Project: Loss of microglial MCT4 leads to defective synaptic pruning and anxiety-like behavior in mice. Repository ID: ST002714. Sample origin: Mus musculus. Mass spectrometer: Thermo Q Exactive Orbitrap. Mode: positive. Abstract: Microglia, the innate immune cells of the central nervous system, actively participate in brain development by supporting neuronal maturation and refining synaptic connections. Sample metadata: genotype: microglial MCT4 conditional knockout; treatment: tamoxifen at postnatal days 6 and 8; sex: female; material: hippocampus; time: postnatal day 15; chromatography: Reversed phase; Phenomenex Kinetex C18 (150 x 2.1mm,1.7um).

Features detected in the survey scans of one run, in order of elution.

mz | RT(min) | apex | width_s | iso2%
113.517 | 4.13 | 1.3e5 | 10 | -
182.977 | 4.13 | 1.0e5 | 3 | -
167.006 | 4.13 | 8.4e4 | 11 | -
211.968 | 4.13 | 7.7e4 | 13 | -
126.990 | 4.13 | 7.6e4 | 2 | -
181.029 | 4.13 | 6.9e4 | 19 | -
404.816 | 4.13 | 6.6e4 | 13 | -
366.897 | 4.13 | 5.7e4 | 5 | -
208.191 | 4.13 | 5.0e4 | 3 | -
329.946 | 4.13 | 5.0e4 | 2 | -
199.001 | 4.13 | 4.8e4 | 12 | -
184.990 | 4.13 | 4.7e4 | 3 | -
313.929 | 4.13 | 4.4e4 | 1 | -
195.138 | 4.13 | 3.9e4 | 5 | -
277.965 | 4.14 | 4.1e5 | 10 | -
135.992 | 4.14 | 3.1e5 | 12 | -
168.484 | 4.14 | 2.0e5 | 3 | -
238.928 | 4.14 | 1.9e5 | 21 | -
241.998 | 4.14 | 1.7e5 | 12 | -
209.970 | 4.14 | 1.6e5 | 14 | -
225.987 | 4.14 | 1.2e5 | 9 | -
215.983 | 4.14 | 1.1e5 | 11 | -
316.914 | 4.14 | 1.1e5 | 10 | -
111.537 | 4.14 | 8.9e4 | 6 | -
279.954 | 4.14 | 7.0e4 | 10 | -
155.001 | 4.14 | 6.8e4 | 8 | -
155.003 | 4.14 | 6.5e4 | 3 | -
251.959 | 4.14 | 6.0e4 | 12 | -
190.004 | 4.14 | 5.9e4 | 15 | -
110.030 | 4.14 | 5.5e4 | 8 | -
192.056 | 4.14 | 4.9e4 | 5 | -
98.060 | 4.14 | 4.1e4 | 4 | -
325.921 | 4.14 | 4.1e4 | 4 | -
197.993 | 4.14 | 5.0e5 | 11 | -
91.006 | 4.14 | 3.1e5 | 2 | -
154.985 | 4.14 | 2.8e5 | 6 | -
299.913 | 4.14 | 2.5e5 | 11 | -
217.999 | 4.14 | 2.4e5 | 10 | -
204.967 | 4.14 | 2.0e5 | 30 | -
303.058 | 4.14 | 1.7e5 | 12 | -
182.978 | 4.14 | 1.1e5 | 3 | -
275.889 | 4.14 | 9.2e4 | 13 | -
191.978 | 4.14 | 8.8e4 | 9 | -
230.983 | 4.14 | 7.2e4 | 7 | -
232.961 | 4.14 | 6.7e4 | 8 | -
294.863 | 4.14 | 6.2e4 | 13 | -
135.003 | 4.14 | 5.6e4 | 6 | -
291.998 | 4.14 | 4.8e4 | 4 | -
304.926 | 4.14 | 4.8e4 | 2 | -
248.901 | 4.14 | 4.5e4 | 3 | -
103.532 | 4.14 | 4.1e4 | 2 | -
111.043 | 4.14 | 3.8e4 | 3 | -
142.983 | 4.14 | 3.5e4 | 3 | -
258.983 | 4.15 | 6.3e4 | 11 | -
142.987 | 4.15 | 4.1e4 | 9 | -
90.507 | 4.15 | 3.0e5 | 8 | -
288.920 | 4.15 | 2.3e5 | 18 | -
260.924 | 4.15 | 1.6e5 | 11 | -
170.469 | 4.15 | 1.2e5 | 8 | -
109.989 | 4.15 | 9.9e4 | 10 | -
113.960 | 4.15 | 8.0e4 | 4 | -
218.984 | 4.16 | 5.0e5 | 19 | -
249.970 | 4.16 | 2.1e5 | 13 | -
138.991 | 4.16 | 1.8e5 | 15 | -
184.961 | 4.16 | 1.5e5 | 22 | -
245.993 | 4.16 | 6.4e4 | 7 | -
274.901 | 4.16 | 5.4e4 | 4 | -
138.055 | 4.16 | 3.8e4 | 3 | -
69.994 | 4.16 | 3.7e4 | 3 | -
139.999 | 4.17 | 4.8e4 | 7 | -
153.128 | 4.17 | 4.6e4 | 5 | -
94.547 | 4.17 | 8.1e4 | 3 | -
104.532 | 4.17 | 7.7e4 | 9 | -
112.987 | 4.17 | 6.8e4 | 5 | -
388.844 | 4.17 | 6.4e4 | 9 | -
141.051 | 4.17 | 3.7e4 | 12 | -
102.038 | 4.18 | 1.8e5 | 2 | -
214.988 | 4.18 | 6.0e4 | 17 | -
221.017 | 4.18 | 5.0e4 | 2 | -
123.965 | 4.18 | 4.1e4 | 2 | -
126.990 | 4.18 | 9.4e4 | 3 | -
338.902 | 4.18 | 3.9e4 | 3 | -
187.988 | 4.18 | 3.5e4 | 3 | -
129.951 | 4.19 | 6.5e4 | 11 | -
145.930 | 4.19 | 5.1e4 | 19 | -
235.960 | 4.19 | 4.3e4 | 3 | -
113.960 | 4.20 | 8.4e4 | 4 | -
112.956 | 4.20 | 6.7e4 | 17 | -
225.015 | 4.20 | 5.4e4 | 4 | -
137.096 | 4.20 | 4.8e4 | 3 | -
112.988 | 4.20 | 4.4e4 | 3 | -
200.985 | 4.20 | 4.2e4 | 3 | -
198.977 | 4.20 | 4.0e4 | 2 | -
103.034 | 4.20 | 3.8e4 | 2 | -
160.966 | 4.21 | 5.0e4 | 14 | -
118.032 | 4.21 | 4.3e4 | 8 | -
536.165 | 4.21 | 3.6e4 | 2 | -
159.965 | 4.22 | 1.7e5 | 19 | -
143.082 | 4.22 | 4.6e4 | 3 | -
304.892 | 4.22 | 4.5e5 | 19 | -
